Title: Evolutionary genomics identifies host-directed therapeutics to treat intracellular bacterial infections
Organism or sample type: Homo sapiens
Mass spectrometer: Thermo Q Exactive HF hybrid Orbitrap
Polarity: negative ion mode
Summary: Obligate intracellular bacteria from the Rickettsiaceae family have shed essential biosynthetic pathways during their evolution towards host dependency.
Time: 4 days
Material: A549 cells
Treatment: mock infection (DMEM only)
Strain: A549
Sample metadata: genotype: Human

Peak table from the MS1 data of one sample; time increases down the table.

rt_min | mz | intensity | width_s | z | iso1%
1.01 | 232.7638 | 1.1e6 | 1 | - | -
1.01 | 234.7614 | 7.7e5 | 1 | - | -
1.01 | 100.9050 | 1.0e5 | 2 | - | -
1.02 | 87.9253 | 7.7e5 | 2 | - | -
1.02 | 408.7885 | 6.8e5 | 2 | - | -
1.02 | 306.8685 | 3.8e5 | 2 | - | -
1.02 | 482.7893 | 3.4e5 | 2 | 1 | 22
1.02 | 335.8618 | 3.1e5 | 2 | - | -
1.02 | 554.7190 | 2.6e5 | 2 | - | -
1.02 | 262.8582 | 2.0e5 | 2 | - | -
1.02 | 221.8004 | 1.7e5 | 2 | - | -
1.02 | 189.9316 | 1.0e6 | 2 | 1 | 22
1.02 | 144.9432 | 9.1e5 | 2 | - | -
1.02 | 298.8350 | 4.6e5 | 2 | - | -
1.02 | 145.9416 | 4.1e5 | 2 | - | -
1.02 | 334.8634 | 4.1e5 | 2 | - | -
1.02 | 138.8600 | 3.0e5 | 2 | - | -
1.02 | 103.9202 | 2.8e5 | 2 | - | -
1.02 | 203.9367 | 2.8e5 | 2 | - | -
1.02 | 147.9389 | 2.7e5 | 1 | - | -
1.02 | 376.8513 | 2.1e5 | 2 | - | -
1.02 | 321.8719 | 1.6e5 | 1 | - | -
1.02 | 300.8318 | 1.5e5 | 2 | - | -
1.02 | 100.9534 | 1.4e5 | 2 | - | -
1.02 | 476.7761 | 1.3e5 | 2 | - | -
1.02 | 240.9108 | 1.3e5 | 2 | - | -
1.02 | 472.7602 | 1.2e5 | 1 | - | -
1.03 | 174.8649 | 1.3e6 | 2 | - | -
1.03 | 258.9158 | 1.3e6 | 2 | - | -
1.03 | 187.8610 | 1.0e6 | 1 | - | -
1.03 | 138.9068 | 9.9e5 | 1 | - | -
1.03 | 92.9200 | 8.6e5 | 1 | - | -
1.03 | 189.8580 | 6.6e5 | 2 | - | -
1.03 | 362.8754 | 6.1e5 | 2 | 1 | 26
1.03 | 326.9033 | 5.0e5 | 2 | - | -
1.03 | 158.8466 | 4.7e5 | 2 | - | -
1.03 | 178.9042 | 4.4e5 | 1 | - | -
1.03 | 248.8870 | 3.0e5 | 2 | - | -
1.03 | 166.8332 | 2.6e5 | 2 | - | -
1.03 | 207.9310 | 2.5e5 | 2 | - | -
1.03 | 123.9019 | 2.4e5 | 2 | - | -
1.03 | 215.8684 | 2.2e5 | 2 | - | -
1.03 | 194.9242 | 2.1e5 | 2 | - | -
1.03 | 225.8974 | 1.9e5 | 2 | - | -
1.03 | 163.8394 | 1.6e5 | 2 | - | -
1.03 | 148.9187 | 1.4e5 | 2 | - | -
1.03 | 162.8006 | 1.2e5 | 2 | - | -
1.03 | 349.8670 | 1.1e5 | 3 | - | -
1.04 | 299.9191 | 5.0e5 | 3 | - | -
1.04 | 187.9418 | 4.9e5 | 5 | - | -
1.04 | 134.0472 | 4.7e5 | 4 | - | -
1.04 | 232.9312 | 3.7e5 | 4 | 1 | 20
1.04 | 316.9479 | 3.5e5 | 2 | - | -
1.04 | 101.0244 | 2.4e5 | 17 | - | -
1.04 | 229.9372 | 2.1e5 | 4 | - | -
1.04 | 129.9757 | 2.0e5 | 2 | - | -
1.04 | 384.9354 | 1.5e5 | 2 | - | -
1.04 | 233.9301 | 1.1e5 | 17 | - | -
1.04 | 114.9898 | 1.1e5 | 3 | - | -
1.04 | 102.9568 | 1.1e6 | 2 | - | -
1.04 | 152.0353 | 9.1e5 | 1 | - | -
1.04 | 248.9605 | 6.3e5 | 2 | - | -
1.04 | 197.0204 | 5.9e5 | 2 | - | -
1.04 | 104.9538 | 3.2e5 | 3 | - | -
1.04 | 238.9317 | 2.2e5 | 2 | - | -
1.05 | 135.9710 | 7.6e5 | 2 | - | -
1.05 | 187.0070 | 1.5e5 | 2 | - | -
1.05 | 361.1664 | 1.0e5 | 2 | - | -
1.06 | 172.9913 | 5.8e5 | 2 | - | -
1.06 | 109.0407 | 3.9e5 | 3 | - | -
1.06 | 136.0516 | 2.4e5 | 2 | - | -
1.06 | 151.0400 | 2.3e5 | 2 | - | -
1.06 | 119.9469 | 1.9e5 | 3 | - | -
1.06 | 140.9860 | 1.8e5 | 14 | - | -
1.06 | 337.2056 | 1.7e5 | 2 | - | -
1.06 | 267.1604 | 1.3e5 | 2 | - | -
1.06 | 341.0042 | 1.1e5 | 16 | - | -
1.06 | 92.9280 | 4.4e5 | 4 | - | -
1.06 | 94.9251 | 3.1e5 | 3 | - | -
1.06 | 199.1339 | 2.5e5 | 4 | - | -
1.06 | 95.0251 | 2.1e5 | 4 | - | -
1.06 | 215.8685 | 1.8e5 | 3 | - | -
1.06 | 169.8339 | 1.6e5 | 2 | - | -
1.06 | 171.9807 | 1.0e5 | 2 | - | -
1.07 | 257.8193 | 1.3e6 | 3 | - | -
1.07 | 255.8223 | 1.3e6 | 3 | - | -
1.07 | 253.1446 | 7.2e5 | 2 | 1 | 15
1.07 | 205.8397 | 3.8e5 | 3 | - | -
1.07 | 207.8367 | 3.6e5 | 3 | - | -
1.07 | 122.0359 | 3.0e5 | 2 | - | -
1.07 | 106.0411 | 2.0e5 | 2 | - | -
1.07 | 185.0505 | 1.8e5 | 2 | - | -
1.07 | 209.1547 | 1.7e5 | 2 | - | -
1.07 | 153.8685 | 1.4e5 | 2 | - | -
1.07 | 163.8973 | 1.3e5 | 3 | - | -
1.07 | 279.1636 | 1.1e5 | 2 | - | -
1.07 | 167.8366 | 1.1e5 | 2 | - | -
1.08 | 155.8741 | 5.6e5 | 2 | - | -
1.08 | 84.9907 | 5.0e5 | 2 | - | -
1.08 | 144.0454 | 3.7e5 | 2 | - | -
